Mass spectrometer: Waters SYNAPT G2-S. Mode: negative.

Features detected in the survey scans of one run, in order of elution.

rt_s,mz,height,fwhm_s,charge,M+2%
52,179.056,2.4e2,5,-,-
53,211.001,4.3e3,5,-,-
53,388.039,3.9e3,3,-,-
53,287.041,3.7e3,5,1,-
53,124.040,3.4e3,3,-,-
53,210.043,3.1e3,4,-,-
53,191.001,3.0e3,3,-,-
53,113.024,2.7e3,4,-,-
53,389.109,2.4e3,4,1,-
53,327.072,2.4e3,11,1,-
53,189.981,2.2e3,3,-,-
53,305.017,2.0e3,5,-,-
53,329.088,1.9e3,4,-,-
53,141.019,1.7e3,4,-,-
53,131.034,1.7e3,4,-,-
53,236.023,1.5e3,6,-,-
53,263.023,1.1e3,9,-,-
53,367.033,9.3e2,8,-,-
53,313.114,8.8e2,6,-,-
53,220.028,7.2e2,6,-,-
53,289.053,6.8e2,3,-,-
53,161.045,5.6e2,6,-,-
53,261.007,5.3e2,4,-,-
53,186.040,4.8e2,12,-,-
53,207.014,4.7e2,5,-,-
53,182.996,4.6e2,5,-,-
53,217.083,4.6e2,6,-,-
54,133.050,2.0e3,8,-,-
54,160.061,1.8e3,8,-,-
54,244.976,1.7e3,7,-,-
54,206.049,1.7e3,3,-,-
54,218.012,1.7e3,7,-,-
54,145.014,1.6e3,7,-,-
54,165.019,1.6e3,7,-,-
54,268.049,1.2e3,5,-,-
54,142.051,7.0e2,5,-,-
54,194.012,5.8e2,6,-,-
54,244.028,4.2e2,6,-,-
55,170.046,2.2e3,5,-,-
55,252.018,1.0e3,10,-,-
57,281.028,1.8e3,7,-,-
57,384.982,1.7e3,4,-,-
57,189.004,8.4e2,8,-,-
58,387.018,2.7e3,5,-,-
58,338.048,2.0e3,5,-,-
58,343.028,1.2e3,6,-,-
58,435.958,1.2e3,3,-,-
58,402.993,1.2e3,8,-,-
58,389.014,4.1e2,10,-,-
59,219.992,2.0e3,6,-,-
59,206.996,1.6e3,7,-,-
59,368.059,1.5e3,6,-,-
59,173.093,1.5e3,4,-,-
59,216.098,8.1e2,6,-,-
59,266.035,5.4e2,10,-,-
59,373.040,5.0e2,10,-,-
59,163.039,4.6e2,3,-,-
59,131.082,4.4e2,8,-,-
59,350.110,2.9e2,10,-,-
59,478.132,2.4e2,7,-,-
60,611.044,3.2e3,7,-,-
60,418.109,2.4e3,10,-,-
60,419.119,2.3e3,4,1,-
60,322.893,1.7e3,6,-,-
60,203.973,5.0e2,12,-,-
60,184.985,4.6e2,5,-,-
60,123.008,2.8e2,11,-,-
61,144.066,4.1e3,4,-,-
61,195.032,3.3e3,3,-,-
61,455.087,3.1e3,3,-,-
61,472.150,3.0e3,4,-,-
61,243.062,2.9e3,3,-,-
61,187.072,2.3e3,6,-,-
61,102.055,2.1e3,5,-,-
61,151.039,2.0e3,3,-,-
61,481.071,1.3e3,6,-,-
61,306.920,1.2e3,9,-,-
61,181.012,1.2e3,4,-,-
61,299.136,1.1e3,4,-,-
61,169.050,1.0e3,4,-,-
61,292.086,7.5e2,3,-,-
61,100.076,6.4e2,3,-,-
61,126.055,5.4e2,5,-,-
61,146.045,5.2e2,5,-,-
61,435.082,3.8e2,5,-,-
61,324.892,3.0e2,10,-,-
62,524.114,4.6e3,3,-,-
62,173.082,3.2e3,3,-,-
62,293.033,1.6e3,4,-,-
62,186.040,1.5e3,4,-,-
62,324.076,1.4e3,4,-,-
62,133.051,1.4e3,4,-,-
62,182.046,3.7e2,13,-,-
62,258.991,3.4e2,6,-,-
62,177.021,2.5e2,8,-,-
63,189.040,3.7e3,4,-,-
63,382.137,1.5e3,4,-,-
63,231.098,1.4e3,6,-,-
63,364.127,1.3e3,8,-,-
63,329.052,1.2e3,4,-,-
63,254.067,1.1e3,4,-,-
63,551.162,1.0e3,6,-,-
63,251.023,8.5e2,4,-,-
63,238.039,8.3e2,5,-,-
63,202.072,6.6e2,6,-,-
63,234.007,4.1e2,13,-,-
63,154.051,3.5e2,5,-,-
64,160.061,2.7e3,3,-,-
64,180.066,2.7e3,4,-,-
64,141.019,1.7e3,9,-,-
64,279.072,1.5e3,4,-,-
64,168.981,1.3e3,8,-,-
64,192.052,8.9e2,5,-,-
64,295.060,6.1e2,4,-,-
64,303.083,5.8e2,9,-,-
64,135.030,5.5e2,12,-,-
64,227.018,3.9e2,8,-,-
64,291.070,3.4e2,8,-,-
64,150.971,3.0e2,4,-,-
65,113.024,3.9e3,8,-,-
65,351.120,3.8e3,4,-,-
65,201.087,2.4e3,5,-,-
65,493.125,1.8e3,5,-,-
65,230.067,1.5e3,4,-,-
65,296.118,9.6e2,5,-,-
65,283.007,5.6e2,3,-,-
65,181.016,4.6e2,6,-,-
66,319.067,4.4e3,5,-,-
66,581.173,3.2e3,6,1,-
66,257.078,2.2e3,6,-,-
66,310.097,2.0e3,6,-,-
66,227.115,1.6e3,4,-,-
66,191.056,1.4e3,5,-,-
66,257.027,1.4e3,5,-,-
66,193.034,8.7e2,7,-,-
66,291.107,8.1e2,4,-,-
66,207.014,6.9e2,7,-,-
66,540.056,2.6e2,5,-,-
66,216.052,2.5e2,7,-,-
68,173.986,3.1e3,6,-,-
68,217.976,2.8e3,5,-,-
68,100.040,2.4e3,4,-,-
68,190.965,2.1e3,5,-,-
68,295.103,1.4e3,6,-,-
68,188.986,1.3e3,11,-,-
68,272.041,1.2e3,5,-,-
68,128.071,1.1e3,5,-,-
68,186.041,1.1e3,5,-,-
68,206.048,1.1e3,7,-,-
68,286.105,9.6e2,6,-,-
68,225.052,8.5e2,4,-,-
68,314.100,6.0e2,6,-,-
68,120.012,5.7e2,8,-,-
68,282.063,5.6e2,9,-,-
68,425.073,4.3e2,7,-,-
69,142.050,4.3e3,5,-,-
69,130.051,2.6e3,6,-,-
69,134.047,2.0e3,3,-,-
69,226.002,2.0e3,7,-,-
69,357.086,1.8e3,7,-,-
69,217.035,1.7e3,6,-,-
69,188.002,1.6e3,8,-,-
69,300.072,1.3e3,7,-,-
69,232.082,1.1e3,7,-,-
69,360.095,1.1e3,3,-,-
69,280.087,9.8e2,3,-,-
69,155.035,9.6e2,6,-,-
69,183.028,9.3e2,8,-,-
69,199.024,8.8e2,9,-,-
69,218.050,8.0e2,8,-,-
69,424.049,7.4e2,8,-,-
69,138.019,7.0e2,8,-,-
69,304.103,6.8e2,10,-,-
69,312.072,4.7e2,8,-,-
69,246.098,4.0e2,12,-,-
70,159.029,4.4e3,8,-,-
70,302.087,2.9e3,4,-,-
70,265.092,2.1e3,3,-,-
70,204.087,1.3e3,6,-,-
70,222.044,9.5e2,6,-,-
70,497.115,8.4e2,5,-,-
70,490.120,7.2e2,7,-,-
70,608.185,6.8e2,6,-,-
70,344.108,5.6e2,4,-,-
70,127.039,5.1e2,6,-,-
70,305.051,4.7e2,7,-,-
70,151.040,3.6e2,6,-,-
70,261.008,3.4e2,6,-,-
70,171.030,2.6e2,21,-,-
71,200.056,4.1e3,4,-,-
71,493.084,3.3e3,3,-,-
71,156.066,1.5e3,4,-,-
71,306.119,7.4e2,7,-,-
71,247.083,6.6e2,5,-,-
71,121.029,6.4e2,6,-,-
71,179.035,6.4e2,4,-,-
71,355.068,6.3e2,15,-,-
71,234.044,6.3e2,4,-,-
71,152.035,5.1e2,10,-,-
71,335.045,4.5e2,4,-,-
